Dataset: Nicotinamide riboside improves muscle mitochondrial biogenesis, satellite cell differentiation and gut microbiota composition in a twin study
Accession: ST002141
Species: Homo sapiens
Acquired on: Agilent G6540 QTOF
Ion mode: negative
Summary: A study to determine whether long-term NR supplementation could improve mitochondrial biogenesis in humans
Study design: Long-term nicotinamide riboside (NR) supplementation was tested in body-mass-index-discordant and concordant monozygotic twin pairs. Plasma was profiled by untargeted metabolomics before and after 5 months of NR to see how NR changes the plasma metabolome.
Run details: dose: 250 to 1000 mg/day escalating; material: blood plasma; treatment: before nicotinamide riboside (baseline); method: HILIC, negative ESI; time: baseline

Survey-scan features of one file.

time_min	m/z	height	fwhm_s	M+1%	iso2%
10.91	400.994	1.2e3	11	-	-
10.91	632.996	1.0e3	8	-	-
10.91	226.993	9.5e2	5	-	-
10.91	705.004	8.8e2	14	-	-
10.91	278.989	8.7e2	21	-	-
10.91	603.001	8.7e2	13	-	-
10.92	781.001	1.1e3	13	-	-
10.92	542.989	1.0e3	3	-	-
10.92	637.001	1.0e3	10	-	-
10.92	530.995	9.3e2	16	-	-
10.92	606.995	9.1e2	5	-	-
10.92	740.996	9.0e2	15	-	-
10.93	654.999	1.2e3	18	-	-
10.93	765.003	1.1e3	26	-	-
10.93	481.000	1.1e3	11	-	-
10.93	518.996	1.0e3	11	-	-
10.93	672.997	1.0e3	14	-	-
10.93	176.998	9.4e2	9	-	-
10.93	510.998	9.3e2	8	-	-
10.93	254.989	9.1e2	6	-	-
10.93	414.996	8.3e2	7	-	-
10.93	881.005	8.2e2	7	-	-
10.94	314.991	1.3e3	13	-	-
10.94	454.993	1.1e3	8	-	-
10.94	651.007	1.1e3	12	-	-
10.94	486.990	1.0e3	9	-	-
10.94	688.998	9.9e2	13	-	-
10.94	322.994	9.9e2	7	-	-
10.94	274.987	8.6e2	3	-	-
10.95	561.002	1.1e3	12	-	-
10.95	753.005	9.9e2	5	-	-
10.95	771.004	9.3e2	23	-	-
10.95	679.002	9.1e2	14	-	-
10.95	777.004	8.2e2	17	-	-
10.95	759.008	8.1e2	4	-	-
10.96	300.993	1.3e3	11	-	-
10.96	799.003	1.2e3	47	-	-
10.96	568.999	1.1e3	26	-	-
10.96	643.001	9.7e2	34	-	-
10.96	681.000	9.4e2	18	62	-
10.96	338.997	9.0e2	10	-	-
10.96	710.995	8.5e2	6	-	-
10.96	887.000	8.2e2	15	-	-
10.97	354.996	1.3e3	12	-	-
10.97	250.994	1.2e3	32	-	-
10.97	496.998	1.1e3	14	-	-
10.97	556.996	1.1e3	17	-	-
10.97	384.992	1.1e3	12	-	-
10.97	558.991	1.0e3	15	-	-
10.97	831.007	9.6e2	11	-	-
10.97	576.997	9.4e2	13	-	-
10.97	877.002	8.4e2	14	-	-
10.97	283.002	8.4e2	15	-	-
10.98	452.994	1.2e3	11	-	-
10.98	416.996	1.1e3	10	-	-
10.98	538.996	1.1e3	18	-	-
10.98	332.995	9.7e2	4	-	-
10.98	388.993	9.6e2	12	-	-
10.98	334.988	9.5e2	13	-	-
10.98	272.999	8.9e2	10	-	-
10.98	866.999	8.9e2	15	-	-
10.98	348.996	8.2e2	10	-	-
10.99	819.002	1.1e3	7	-	-
10.99	464.995	1.1e3	20	-	-
10.99	274.993	1.1e3	13	-	-
10.99	695.000	9.9e2	12	-	-
10.99	448.995	9.7e2	18	-	-
10.99	755.004	9.3e2	9	-	-
10.99	844.998	9.2e2	7	-	-
10.99	758.995	8.4e2	4	-	-
10.99	761.003	8.1e2	20	-	-
11.00	612.999	1.2e3	24	-	-
11.00	564.996	1.0e3	18	-	-
11.00	841.005	9.1e2	17	-	-
11.00	660.999	8.8e2	9	-	-
11.00	495.000	8.8e2	7	-	-
11.00	703.007	8.5e2	6	-	-
11.00	843.012	8.1e2	6	-	-
11.01	378.995	1.2e3	13	-	-
11.01	582.993	1.2e3	7	-	-
11.01	537.003	9.7e2	21	-	-
11.01	531.006	9.4e2	5	-	-
11.01	525.000	9.3e2	4	-	-
11.01	274.976	9.1e2	6	-	-
11.01	608.999	8.1e2	17	-	-
11.02	312.990	1.0e3	14	-	-
11.02	366.990	1.0e3	8	-	-
11.02	743.007	9.4e2	9	-	-
11.02	364.993	9.3e2	11	-	-
11.02	741.009	8.6e2	7	-	-
11.03	512.997	1.2e3	16	-	-
11.03	666.997	1.2e3	18	-	-
11.03	452.999	1.1e3	9	-	-
11.03	757.006	1.1e3	18	-	-
11.03	566.993	1.0e3	5	-	-
11.03	590.996	9.6e2	18	-	-
11.03	624.999	9.4e2	9	-	-
11.03	754.998	8.9e2	10	-	-
11.04	641.001	1.1e3	20	-	-
11.04	474.993	1.1e3	16	-	-
11.04	735.003	1.0e3	16	-	-
11.04	711.008	9.8e2	7	-	-
11.04	693.003	9.6e2	15	-	-
11.04	849.002	9.1e2	26	-	-
11.05	280.986	1.3e3	31	-	-
11.05	518.993	1.2e3	9	-	-
11.05	449.001	1.2e3	4	-	-
11.05	421.000	1.1e3	19	-	-
11.05	614.996	1.0e3	15	-	-
11.05	460.994	1.0e3	23	-	-
11.05	398.997	9.9e2	4	-	-
11.05	779.002	9.4e2	17	-	-
11.05	901.003	9.0e2	19	-	-
11.05	330.996	8.6e2	9	-	-
11.05	304.997	8.2e2	9	-	-
11.06	256.987	1.2e3	14	-	-
11.06	576.996	1.2e3	4	-	-
11.06	683.003	1.2e3	32	-	-
11.06	588.999	1.2e3	29	-	-
11.06	696.999	1.1e3	28	-	-
11.06	259.001	1.1e3	18	-	-
11.06	821.005	9.9e2	15	-	-
11.06	610.998	9.8e2	20	-	-
11.06	807.008	9.6e2	10	-	-
11.06	608.995	9.5e2	8	-	-
11.07	444.991	1.3e3	4	-	-
11.07	446.994	1.2e3	7	-	-
11.07	436.995	1.2e3	10	-	-
11.07	438.994	1.1e3	12	-	-
11.07	494.993	1.1e3	23	-	-
11.07	751.003	1.1e3	39	-	-
11.07	819.008	1.0e3	8	-	-
11.07	729.004	9.6e2	7	-	-
11.07	681.003	9.4e2	4	-	-
11.07	837.006	8.6e2	31	-	-
11.07	862.999	8.2e2	12	-	-
11.08	560.994	1.1e3	2	-	-
11.08	260.997	9.0e2	17	-	-
11.08	883.010	8.8e2	21	-	-
11.09	544.991	1.3e3	15	-	-
11.09	602.998	1.2e3	81	-	-
11.09	424.992	1.2e3	10	-	-
11.09	306.998	1.1e3	5	-	-
11.09	633.003	1.1e3	11	-	-
11.09	552.994	9.3e2	5	-	-
11.09	841.015	9.0e2	4	-	-
11.09	252.989	8.6e2	12	-	-
11.10	472.995	1.3e3	9	-	-
11.10	500.996	1.3e3	24	-	-
11.10	466.997	1.2e3	20	-	-
11.10	482.996	1.2e3	10	-	-
11.10	553.000	1.2e3	23	-	-
11.10	322.993	1.1e3	13	-	-
11.10	508.998	1.1e3	13	-	-
11.10	531.004	1.1e3	4	-	-
11.10	497.003	1.1e3	9	-	-
11.10	663.001	1.0e3	28	-	-
11.10	715.003	9.8e2	15	-	-
11.10	559.000	9.8e2	6	-	-
11.10	784.999	9.5e2	12	-	-
11.11	628.997	1.1e3	12	-	-
11.11	651.007	1.1e3	2	-	-
11.11	777.010	1.0e3	11	-	-
11.11	418.989	1.0e3	7	-	-
11.11	835.011	9.9e2	7	-	-
11.11	901.006	9.6e2	19	-	-
11.11	362.992	8.4e2	25	-	-
11.12	673.004	1.3e3	17	-	-
11.12	230.988	1.3e3	26	-	-
11.12	388.997	1.2e3	16	-	-
11.12	532.997	1.2e3	10	-	-
11.12	366.995	1.2e3	20	-	-
11.12	593.002	1.1e3	12	-	-
11.12	652.997	1.1e3	23	-	-
11.12	354.990	1.0e3	6	-	-
11.12	316.990	1.0e3	21	-	-
11.12	859.005	8.6e2	11	-	-
11.12	286.996	8.3e2	4	-	-
11.12	707.001	8.1e2	9	-	-
11.13	536.996	1.2e3	19	-	-
11.13	598.999	1.2e3	19	-	-
11.13	529.000	1.1e3	30	-	-
11.13	813.001	9.0e2	24	-	-
11.13	246.982	8.5e2	7	-	-
11.14	578.999	1.3e3	59	-	-
11.14	324.992	1.3e3	24	-	-
11.14	538.995	1.3e3	17	-	-
11.14	404.995	1.2e3	19	-	-
11.14	675.003	1.1e3	20	-	-
11.14	512.996	1.0e3	6	-	-
11.14	437.002	1.0e3	6	-	-
11.14	740.996	9.6e2	7	-	-
11.14	797.006	9.3e2	50	-	-
11.14	658.997	9.2e2	5	-	-
11.14	817.006	8.2e2	7	-	-
11.15	520.993	1.1e3	4	-	-
11.15	370.998	1.1e3	14	-	-
11.15	556.999	1.1e3	5	-	-
11.15	378.995	1.1e3	10	-	-
11.15	875.008	9.3e2	21	-	-
11.15	885.010	8.7e2	9	-	-
11.15	646.994	8.6e2	6	-	-
11.16	574.997	1.3e3	24	-	-
11.16	499.000	1.3e3	5	-	-
11.16	418.995	1.2e3	25	-	-
11.16	278.988	1.0e3	4	-	-
11.16	727.005	1.0e3	20	-	-
11.16	907.008	8.4e2	16	-	-
11.17	428.995	1.3e3	33	-	-
11.17	647.001	1.2e3	24	-	-
11.17	474.998	1.1e3	12	-	-
11.17	292.988	1.1e3	16	-	-
11.17	787.001	1.0e3	20	-	-
11.17	330.994	9.7e2	13	-	-
11.17	853.006	9.6e2	43	-	-
11.17	929.008	8.7e2	15	-	-
11.17	921.008	8.5e2	24	-	-
11.18	384.991	1.2e3	5	-	-
11.18	677.002	1.0e3	19	-	-
11.18	691.002	1.0e3	29	-	-
11.18	493.001	1.0e3	7	-	-
11.18	963.010	8.5e2	10	-	-
11.19	262.993	1.3e3	26	-	-
11.19	614.999	1.2e3	59	-	-
11.19	699.007	1.2e3	4	-	-
11.19	594.997	1.1e3	26	-	-
11.19	731.003	1.1e3	42	-	-
11.19	701.003	1.0e3	39	-	-
11.19	884.998	9.1e2	4	-	-
11.20	504.995	1.3e3	6	-	-
11.20	532.999	1.3e3	31	-	-
11.20	795.005	1.2e3	43	-	-
11.20	624.997	1.2e3	10	-	-
11.21	448.995	1.3e3	24	-	-
11.21	644.992	1.2e3	9	-	-
11.21	383.000	1.1e3	17	-	-
11.21	364.996	1.0e3	10	-	-
11.21	630.993	9.8e2	3	-	-
11.21	891.007	9.1e2	70	-	-
11.21	222.999	8.7e2	24	-	-
11.21	1001.002	8.3e2	16	-	-
11.21	943.008	8.1e2	17	-	-
11.22	346.994	1.2e3	32	-	-
11.22	577.000	1.2e3	10	-	-
11.22	793.004	9.8e2	30	-	-
11.22	242.989	8.7e2	5	-	-
11.22	328.997	8.2e2	15	-	-
11.23	524.996	1.2e3	15	-	-
11.23	721.004	1.1e3	24	-	-
11.23	518.999	1.1e3	6	-	-
11.23	783.005	1.1e3	74	-	-
11.23	777.000	9.7e2	5	-	-
11.23	779.010	9.7e2	9	-	-
11.23	863.009	9.4e2	15	-	-
11.23	352.994	8.9e2	9	-	-
11.23	640.992	8.7e2	5	-	-
11.23	254.989	8.7e2	15	-	-
11.23	854.998	8.3e2	8	-	-
11.24	653.003	1.3e3	11	-	-
11.24	702.999	1.1e3	15	-	-
11.24	642.995	1.0e3	7	-	-
11.24	236.980	9.2e2	23	-	-
11.25	713.004	1.2e3	27	-	-
11.25	803.004	1.0e3	46	-	-
11.25	833.012	9.8e2	16	-	-
11.25	805.000	9.4e2	18	-	-
11.25	304.997	9.0e2	6	-	-
11.25	676.996	8.5e2	4	-	-
11.25	865.011	8.4e2	10	-	-
11.25	940.996	8.4e2	2	-	-
11.26	498.996	1.2e3	12	-	-
11.26	302.990	1.1e3	29	-	-
11.26	739.000	1.0e3	23	-	-
11.26	1013.008	8.3e2	21	-	-
11.26	832.994	8.2e2	13	-	-
11.27	749.003	1.1e3	55	-	-
11.27	447.000	1.1e3	8	-	-
11.27	365.002	9.8e2	7	-	-
11.27	1035.011	9.2e2	28	-	-
11.27	282.988	8.8e2	6	-	-
11.28	352.989	1.1e3	3	-	-
11.28	627.002	1.1e3	24	-	-
11.28	527.001	9.7e2	4	-	-
11.28	761.014	8.3e2	4	-	-
11.29	334.995	1.3e3	5	-	-
11.29	256.987	1.3e3	18	-	-
11.29	338.995	1.3e3	20	-	-
11.29	558.996	1.2e3	52	-	-
11.29	609.000	1.2e3	17	-	-
11.29	657.001	1.2e3	32	-	-
11.29	711.004	1.1e3	22	-	-
11.29	830.999	9.7e2	17	-	-
11.29	291.005	9.6e2	6	-	-
11.29	897.003	9.5e2	15	-	-
11.29	845.000	8.8e2	13	-	-
11.29	915.007	8.2e2	89	-	-
11.31	560.999	1.3e3	53	-	-
11.31	488.997	1.2e3	11	-	-
11.31	355.000	1.2e3	6	-	-
11.31	821.005	9.7e2	33	-	-
11.31	764.992	8.6e2	4	-	-
11.31	1033.992	8.5e2	19	-	-
11.32	278.989	1.0e3	13	-	-
11.32	729.010	9.8e2	13	-	-
11.32	969.006	8.6e2	6	-	-
11.32	910.999	8.5e2	7	-	-
11.32	933.013	8.3e2	9	-	-
11.33	262.994	1.2e3	9	-	-
11.33	542.997	1.2e3	17	-	-
11.33	436.996	1.2e3	10	-	-
11.33	685.004	1.2e3	43	-	-
11.33	569.008	1.1e3	4	-	-
11.33	298.998	1.0e3	17	-	-
11.33	240.991	9.9e2	28	-	-
11.33	677.011	9.9e2	6	-	-
11.33	877.005	9.8e2	40	-	-
11.33	760.999	9.4e2	12	-	-
11.34	460.993	1.3e3	18	-	-
11.34	503.001	1.1e3	7	-	-
11.34	610.997	1.1e3	14	-	-
11.34	476.987	1.1e3	6	-	-
11.34	518.998	9.7e2	3	-	-
11.34	310.993	9.3e2	13	-	-
11.35	180.990	1.2e3	9	-	-
11.35	601.000	1.2e3	46	-	-
11.35	743.002	1.1e3	37	-	-
11.35	663.002	1.0e3	26	-	-
11.35	857.005	9.1e2	9	-	-
11.36	651.004	1.1e3	6	-	-
11.36	905.006	9.3e2	28	-	-
11.37	312.992	1.3e3	23	-	-
11.37	380.993	1.2e3	48	-	-
11.37	452.994	1.2e3	20	-	-
11.37	628.994	1.1e3	5	-	-
11.37	647.007	9.9e2	5	-	-
11.38	418.990	1.2e3	3	-	-
11.38	584.998	1.2e3	41	-	-
11.38	474.992	1.2e3	8	-	-
11.38	366.998	1.1e3	9	-	-
11.38	753.005	1.1e3	35	-	-
11.38	735.008	1.0e3	3	-	-
11.38	849.001	9.8e2	12	-	-
11.38	839.002	9.0e2	43	-	-
11.39	665.003	1.3e3	56	-	-
11.39	829.005	1.2e3	45	-	-
11.39	642.992	1.1e3	8	-	-
11.39	785.001	1.1e3	25	-	-
11.39	552.991	1.0e3	4	-	-
11.39	624.995	1.0e3	4	-	-
11.39	831.010	9.0e2	5	-	-
11.39	863.005	8.5e2	15	-	-
11.39	882.999	8.4e2	5	-	-
11.40	759.005	1.2e3	26	-	-
11.40	768.999	9.8e2	6	-	-
11.40	855.001	9.3e2	13	-	-
11.40	786.997	8.9e2	10	-	-
11.40	212.996	8.1e2	13	-	-
11.41	500.996	1.2e3	12	-	-
11.41	537.003	1.2e3	16	-	-
11.41	592.998	1.2e3	64	-	-
11.41	725.002	1.2e3	29	-	-
11.41	843.005	9.9e2	28	-	-
11.41	813.007	9.5e2	22	-	-
11.41	881.005	9.3e2	32	-	-
11.42	316.992	1.3e3	12	-	-
11.42	613.005	1.1e3	8	-	-
11.42	733.003	1.1e3	48	-	-
11.42	242.989	1.1e3	14	-	-
11.42	700.995	1.0e3	6	-	-
11.42	871.002	8.5e2	31	-	-
11.43	418.996	1.2e3	3	-	-
11.43	576.996	1.1e3	35	-	-
11.43	539.000	1.0e3	6	-	-
11.43	913.008	9.6e2	20	-	-
11.43	627.008	9.4e2	7	-	-
11.43	889.001	8.9e2	15	-	-
11.43	266.990	8.7e2	13	-	-
11.43	921.013	8.3e2	18	-	-
11.44	370.997	1.3e3	18	-	-
11.44	580.993	1.2e3	7	-	-
11.44	226.991	1.1e3	5	-	-
11.44	861.005	9.1e2	9	-	-
11.45	734.997	1.1e3	6	-	-
11.45	841.004	9.9e2	45	-	-
11.45	306.993	9.6e2	9	-	-
11.46	348.995	1.2e3	27	-	-
11.46	763.004	1.1e3	55	-	-
11.46	306.997	1.1e3	5	-	-
11.46	719.001	1.1e3	30	-	-
11.46	775.004	1.0e3	45	-	-
11.47	468.999	1.2e3	7	-	-
11.47	428.995	1.1e3	22	-	-
11.47	721.002	1.1e3	32	-	-
11.47	903.005	9.8e2	42	-	-
11.47	921.000	8.6e2	15	-	-
11.47	260.996	8.4e2	10	-	-
11.48	259.001	1.2e3	9	-	-
11.48	683.002	1.2e3	35	-	-
11.48	705.001	1.2e3	31	-	-
11.48	875.008	1.0e3	8	-	-
